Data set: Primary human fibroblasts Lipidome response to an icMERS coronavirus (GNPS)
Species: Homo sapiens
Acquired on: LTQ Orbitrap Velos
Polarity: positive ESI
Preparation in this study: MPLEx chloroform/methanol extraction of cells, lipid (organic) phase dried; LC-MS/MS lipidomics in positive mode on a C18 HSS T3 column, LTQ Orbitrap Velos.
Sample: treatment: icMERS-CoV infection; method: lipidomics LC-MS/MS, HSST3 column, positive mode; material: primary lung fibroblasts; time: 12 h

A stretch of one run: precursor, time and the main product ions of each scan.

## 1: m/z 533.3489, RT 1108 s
mass=227.042, height=15 / mass=255.277, height=25 / mass=348.750, height=13 / mass=392.909, height=39 / mass=403.350, height=13 / mass=421.373, height=20 / mass=436.743, height=43 / mass=444.837, height=14 / mass=454.109, height=42 / mass=457.497, height=16 / mass=459.422, height=12 / mass=473.270, height=18 / mass=475.458, height=31 / mass=477.322, height=66 / mass=489.171, height=26 / mass=497.431, height=32 / mass=498.885, height=21 / mass=507.885, height=19 / mass=514.475, height=15 / mass=515.427, height=100 / mass=516.469, height=45 / mass=524.927, height=23

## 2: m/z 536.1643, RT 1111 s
mass=149.045, height=53 / mass=167.055, height=17 / mass=221.084, height=10 / mass=223.063, height=9 / mass=225.043, height=4 / mass=239.094, height=7 / mass=281.051, height=53 / mass=299.061, height=100 / mass=326.965, height=5 / mass=341.017, height=7 / mass=344.976, height=24 / mass=355.070, height=2 / mass=359.028, height=15 / mass=415.036, height=38

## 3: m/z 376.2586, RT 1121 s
mass=151.120, height=4 / mass=156.990, height=6 / mass=208.192, height=5 / mass=209.133, height=7 / mass=219.188, height=5 / mass=278.286, height=4 / mass=291.224, height=6 / mass=292.263, height=7 / mass=293.189, height=27 / mass=302.296, height=12 / mass=313.301, height=4 / mass=316.282, height=9 / mass=318.244, height=7 / mass=320.287, height=8 / mass=330.340, height=5 / mass=331.252, height=4 / mass=340.312, height=9 / mass=341.236, height=15 / mass=344.263, height=6 / mass=358.297, height=100 / mass=359.188, height=49 / mass=361.408, height=5

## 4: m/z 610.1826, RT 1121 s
mass=149.045, height=16 / mass=167.055, height=5 / mass=221.084, height=25 / mass=225.043, height=2 / mass=239.095, height=16 / mass=266.999, height=3 / mass=281.051, height=13 / mass=285.009, height=26 / mass=299.061, height=21 / mass=344.976, height=5 / mass=355.069, height=100 / mass=400.984, height=10 / mass=415.036, height=10 / mass=418.995, height=7 / mass=471.364, height=3 / mass=472.368, height=4 / mass=489.055, height=2

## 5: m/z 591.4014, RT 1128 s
mass=359.313, height=5 / mass=478.545, height=8 / mass=479.487, height=15 / mass=484.526, height=4 / mass=486.509, height=4 / mass=489.573, height=14 / mass=504.554, height=6 / mass=507.504, height=5 / mass=515.462, height=5 / mass=529.557, height=4 / mass=531.379, height=10 / mass=532.715, height=8 / mass=533.420, height=100 / mass=534.395, height=5 / mass=535.407, height=6 / mass=545.531, height=4 / mass=547.484, height=5 / mass=555.486, height=6 / mass=559.460, height=6 / mass=573.452, height=44 / mass=574.464, height=99 / mass=579.414, height=4

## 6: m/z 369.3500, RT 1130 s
mass=123.164, height=5 / mass=149.060, height=9 / mass=183.130, height=8 / mass=197.155, height=8 / mass=213.260, height=5 / mass=239.204, height=5 / mass=243.219, height=5 / mass=247.264, height=9 / mass=267.256, height=3 / mass=281.223, height=15 / mass=283.235, height=5 / mass=295.291, height=5 / mass=297.322, height=4 / mass=307.282, height=5 / mass=309.319, height=25 / mass=311.269, height=6 / mass=313.206, height=21 / mass=323.240, height=12 / mass=327.255, height=30 / mass=328.218, height=4 / mass=351.345, height=100 / mass=352.397, height=28

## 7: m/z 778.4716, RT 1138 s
mass=156.964, height=70 / mass=229.107, height=16 / mass=271.046, height=97 / mass=343.289, height=5 / mass=345.255, height=4 / mass=385.220, height=13 / mass=403.270, height=5 / mass=457.342, height=6 / mass=459.334, height=3 / mass=499.095, height=6 / mass=501.391, height=3 / mass=511.404, height=5 / mass=517.404, height=4 / mass=571.483, height=3 / mass=573.294, height=8 / mass=593.637, height=7 / mass=615.543, height=3 / mass=687.459, height=7 / mass=728.183, height=6 / mass=729.416, height=100 / mass=760.562, height=11 / mass=761.641, height=14

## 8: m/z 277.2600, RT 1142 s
mass=109.132, height=16 / mass=111.042, height=7 / mass=122.996, height=19 / mass=132.075, height=13 / mass=135.118, height=7 / mass=137.142, height=22 / mass=146.108, height=39 / mass=149.044, height=15 / mass=151.096, height=23 / mass=161.054, height=12 / mass=165.143, height=19 / mass=179.124, height=15 / mass=189.151, height=7 / mass=193.176, height=16 / mass=203.139, height=14 / mass=217.162, height=8 / mass=219.191, height=9 / mass=221.204, height=27 / mass=231.198, height=13 / mass=235.200, height=7 / mass=241.267, height=7 / mass=259.244, height=100

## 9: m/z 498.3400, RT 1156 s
mass=104.107, height=53 / mass=105.110, height=19 / mass=184.073, height=100 / mass=185.077, height=40 / mass=186.077, height=28 / mass=315.278, height=2 / mass=441.216, height=5 / mass=442.219, height=23 / mass=480.334, height=12

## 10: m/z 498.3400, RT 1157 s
mass=104.047, height=5 / mass=184.013, height=20 / mass=185.012, height=8 / mass=185.980, height=6 / mass=441.347, height=8 / mass=442.257, height=7 / mass=478.412, height=4 / mass=479.399, height=28 / mass=480.384, height=100 / mass=481.321, height=4 / mass=498.334, height=13

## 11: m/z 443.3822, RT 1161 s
mass=265.290, height=6 / mass=299.264, height=16 / mass=300.215, height=21 / mass=301.223, height=6 / mass=317.302, height=8 / mass=341.347, height=7 / mass=345.686, height=6 / mass=355.342, height=8 / mass=359.333, height=6 / mass=367.318, height=6 / mass=369.336, height=10 / mass=381.430, height=9 / mass=383.358, height=12 / mass=385.441, height=12 / mass=387.397, height=18 / mass=397.460, height=7 / mass=407.418, height=9 / mass=408.349, height=6 / mass=411.382, height=7 / mass=425.374, height=100 / mass=426.329, height=37 / mass=434.409, height=8

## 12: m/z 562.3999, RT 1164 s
mass=253.107, height=7 / mass=419.390, height=9 / mass=421.336, height=8 / mass=450.457, height=26 / mass=475.470, height=14 / mass=491.490, height=7 / mass=496.822, height=7 / mass=499.398, height=17 / mass=502.516, height=17 / mass=503.378, height=27 / mass=504.529, height=23 / mass=515.608, height=11 / mass=517.506, height=9 / mass=526.691, height=15 / mass=527.589, height=26 / mass=530.509, height=24 / mass=532.304, height=9 / mass=543.646, height=18 / mass=544.557, height=100 / mass=545.463, height=51 / mass=550.606, height=25 / mass=553.646, height=31

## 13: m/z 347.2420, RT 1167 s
mass=123.023, height=4 / mass=137.029, height=2 / mass=193.109, height=4 / mass=203.153, height=2 / mass=207.227, height=3 / mass=225.157, height=6 / mass=235.082, height=19 / mass=289.266, height=2 / mass=291.123, height=100 / mass=301.224, height=3 / mass=305.263, height=2 / mass=311.181, height=5 / mass=319.353, height=4 / mass=329.256, height=43 / mass=330.262, height=4

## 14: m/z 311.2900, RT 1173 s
mass=95.133, height=11 / mass=109.104, height=26 / mass=123.100, height=22 / mass=127.063, height=13 / mass=137.073, height=18 / mass=151.145, height=86 / mass=165.143, height=34 / mass=179.138, height=16 / mass=191.165, height=26 / mass=198.176, height=10 / mass=205.223, height=13 / mass=212.201, height=15 / mass=226.191, height=14 / mass=233.212, height=23 / mass=240.236, height=16 / mass=241.202, height=15 / mass=251.246, height=16 / mass=254.254, height=18 / mass=255.292, height=16 / mass=267.323, height=10 / mass=275.278, height=90 / mass=293.286, height=100

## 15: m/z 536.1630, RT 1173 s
mass=149.045, height=50 / mass=167.055, height=17 / mass=221.084, height=9 / mass=223.063, height=11 / mass=225.043, height=3 / mass=239.094, height=6 / mass=281.051, height=55 / mass=299.061, height=100 / mass=326.965, height=4 / mass=341.017, height=9 / mass=344.976, height=19 / mass=359.028, height=16 / mass=415.036, height=48 / mass=503.106, height=3

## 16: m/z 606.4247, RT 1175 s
mass=151.108, height=10 / mass=265.267, height=71 / mass=266.241, height=22 / mass=448.700, height=14 / mass=466.512, height=11 / mass=492.453, height=20 / mass=493.469, height=82 / mass=494.527, height=55 / mass=519.390, height=13 / mass=521.398, height=13 / mass=531.602, height=14 / mass=546.542, height=26 / mass=548.515, height=21 / mass=551.474, height=17 / mass=571.407, height=16 / mass=574.479, height=17 / mass=579.383, height=14 / mass=587.822, height=22 / mass=588.510, height=100 / mass=589.454, height=70 / mass=595.081, height=24 / mass=598.288, height=21

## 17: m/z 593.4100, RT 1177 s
mass=375.391, height=2 / mass=391.971, height=3 / mass=449.462, height=2 / mass=461.329, height=3 / mass=463.416, height=3 / mass=481.504, height=5 / mass=493.444, height=3 / mass=503.679, height=2 / mass=517.325, height=2 / mass=519.433, height=4 / mass=533.424, height=15 / mass=534.480, height=20 / mass=535.390, height=100 / mass=537.341, height=12 / mass=547.493, height=3 / mass=557.468, height=6 / mass=561.398, height=9 / mass=575.427, height=25 / mass=576.457, height=15 / mass=584.929, height=6 / mass=585.562, height=3

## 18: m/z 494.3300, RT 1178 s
mass=434.293, height=3 / mass=436.337, height=3 / mass=449.430, height=6 / mass=459.414, height=3 / mass=462.347, height=3 / mass=476.428, height=22 / mass=477.350, height=100

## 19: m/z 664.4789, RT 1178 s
mass=99.044, height=6 / mass=103.039, height=22 / mass=103.047, height=7 / mass=133.086, height=36 / mass=184.073, height=47 / mass=233.189, height=10 / mass=258.217, height=7 / mass=277.214, height=9 / mass=309.277, height=31 / mass=321.242, height=23 / mass=322.384, height=7 / mass=329.019, height=7 / mass=401.097, height=7 / mass=440.208, height=11 / mass=495.265, height=38 / mass=496.268, height=100 / mass=510.553, height=8 / mass=551.328, height=15 / mass=552.330, height=67 / mass=555.870, height=6 / mass=570.009, height=6 / mass=608.395, height=27

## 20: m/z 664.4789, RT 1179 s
mass=309.347, height=11 / mass=321.341, height=4 / mass=519.554, height=3 / mass=520.307, height=3 / mass=530.226, height=4 / mass=551.481, height=5 / mass=552.528, height=18 / mass=601.627, height=3 / mass=604.831, height=8 / mass=605.763, height=9 / mass=606.602, height=73 / mass=607.458, height=17 / mass=608.476, height=100 / mass=609.413, height=8 / mass=611.003, height=3 / mass=615.275, height=3 / mass=629.461, height=11 / mass=632.046, height=6 / mass=646.563, height=23 / mass=647.569, height=45 / mass=653.333, height=21 / mass=655.810, height=7

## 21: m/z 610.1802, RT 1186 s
mass=147.065, height=2 / mass=149.045, height=45 / mass=167.055, height=12 / mass=184.073, height=4 / mass=221.084, height=47 / mass=225.042, height=8 / mass=239.094, height=31 / mass=266.999, height=10 / mass=268.978, height=3 / mass=281.051, height=27 / mass=285.009, height=100 / mass=299.061, height=45 / mass=326.964, height=3 / mass=339.039, height=2 / mass=344.976, height=16 / mass=355.069, height=78 / mass=359.028, height=3 / mass=400.984, height=25 / mass=415.036, height=7 / mass=418.995, height=17 / mass=471.364, height=6 / mass=472.368, height=11

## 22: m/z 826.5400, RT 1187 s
mass=106.890, height=4 / mass=111.044, height=4 / mass=113.059, height=5 / mass=131.070, height=5 / mass=133.086, height=59 / mass=155.070, height=8 / mass=171.138, height=63 / mass=177.111, height=16 / mass=184.074, height=3 / mass=207.998, height=13 / mass=222.013, height=4 / mass=223.971, height=11 / mass=227.200, height=70 / mass=239.148, height=6 / mass=265.253, height=4 / mass=277.131, height=3 / mass=283.176, height=5 / mass=287.147, height=3 / mass=309.278, height=100 / mass=331.177, height=4 / mass=375.205, height=5 / mass=574.185, height=3

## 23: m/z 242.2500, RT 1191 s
mass=90.042, height=8 / mass=113.117, height=12 / mass=116.105, height=5 / mass=135.972, height=4 / mass=142.101, height=5 / mass=156.183, height=6 / mass=158.110, height=8 / mass=164.065, height=6 / mass=166.182, height=9 / mass=178.201, height=11 / mass=186.141, height=20 / mass=192.221, height=6 / mass=195.178, height=7 / mass=196.228, height=33 / mass=198.027, height=15 / mass=206.239, height=38 / mass=207.126, height=18 / mass=214.198, height=15 / mass=214.863, height=13 / mass=223.135, height=8 / mass=224.237, height=100 / mass=227.278, height=5

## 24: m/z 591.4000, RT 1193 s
mass=309.356, height=5 / mass=393.216, height=10 / mass=394.360, height=9 / mass=440.389, height=6 / mass=445.139, height=5 / mass=450.546, height=7 / mass=451.442, height=5 / mass=478.522, height=17 / mass=479.419, height=15 / mass=515.426, height=12 / mass=517.484, height=7 / mass=529.593, height=5 / mass=531.478, height=21 / mass=532.396, height=5 / mass=533.399, height=89 / mass=547.550, height=5 / mass=556.437, height=8 / mass=559.234, height=14 / mass=573.537, height=42 / mass=574.448, height=100 / mass=580.084, height=18 / mass=582.709, height=18

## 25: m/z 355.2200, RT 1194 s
mass=107.049, height=6 / mass=121.028, height=3 / mass=135.080, height=72 / mass=149.059, height=87 / mass=149.096, height=4 / mass=151.075, height=6 / mass=161.096, height=4 / mass=163.075, height=5 / mass=163.111, height=7 / mass=175.112, height=3 / mass=177.091, height=7 / mass=189.127, height=5 / mass=191.143, height=3 / mass=205.158, height=2 / mass=215.143, height=6 / mass=233.153, height=100 / mass=285.009, height=13 / mass=299.164, height=50 / mass=337.215, height=3

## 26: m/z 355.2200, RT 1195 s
mass=135.013, height=9 / mass=149.032, height=5 / mass=161.057, height=3 / mass=189.055, height=3 / mass=215.163, height=3 / mass=233.092, height=100 / mass=233.929, height=3 / mass=267.152, height=3 / mass=295.221, height=3 / mass=299.150, height=21 / mass=323.194, height=3 / mass=337.249, height=20

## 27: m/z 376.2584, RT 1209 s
mass=123.131, height=11 / mass=163.165, height=10 / mass=177.124, height=8 / mass=209.231, height=9 / mass=233.206, height=6 / mass=247.280, height=10 / mass=263.230, height=6 / mass=264.289, height=7 / mass=292.310, height=11 / mass=293.286, height=29 / mass=300.182, height=6 / mass=302.265, height=10 / mass=303.219, height=6 / mass=313.199, height=9 / mass=316.378, height=10 / mass=320.344, height=13 / mass=334.314, height=8 / mass=340.422, height=6 / mass=341.263, height=23 / mass=348.412, height=40 / mass=358.266, height=100 / mass=359.254, height=43

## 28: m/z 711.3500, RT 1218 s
mass=255.208, height=3 / mass=283.306, height=2 / mass=613.730, height=2 / mass=635.391, height=2 / mass=637.566, height=2 / mass=651.610, height=5 / mass=653.402, height=100 / mass=667.542, height=2 / mass=675.704, height=2 / mass=678.575, height=7 / mass=692.668, height=2 / mass=693.607, height=10 / mass=694.611, height=8 / mass=702.295, height=7 / mass=703.211, height=3

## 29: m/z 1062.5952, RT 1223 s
mass=377.261, height=9 / mass=502.657, height=11 / mass=572.430, height=12 / mass=576.760, height=7 / mass=731.045, height=10 / mass=777.697, height=13 / mass=788.907, height=10 / mass=798.605, height=9 / mass=869.691, height=9 / mass=895.367, height=12 / mass=904.892, height=14 / mass=909.891, height=8 / mass=925.633, height=19 / mass=960.895, height=8 / mass=986.629, height=11 / mass=987.849, height=13 / mass=1004.801, height=9 / mass=1026.583, height=15 / mass=1027.922, height=15 / mass=1030.507, height=11 / mass=1044.777, height=44 / mass=1045.687, height=100

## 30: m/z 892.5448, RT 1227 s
mass=229.043, height=21 / mass=271.161, height=100 / mass=283.351, height=5 / mass=309.348, height=6 / mass=343.343, height=8 / mass=384.406, height=7 / mass=385.345, height=20 / mass=457.297, height=16 / mass=499.324, height=6 / mass=544.561, height=8 / mass=571.497, height=10 / mass=573.454, height=6 / mass=613.528, height=8 / mass=679.546, height=60 / mass=687.356, height=7 / mass=707.817, height=5 / mass=729.530, height=9 / mass=801.690, height=9 / mass=805.710, height=6 / mass=843.500, height=35 / mass=874.708, height=12 / mass=875.756, height=12
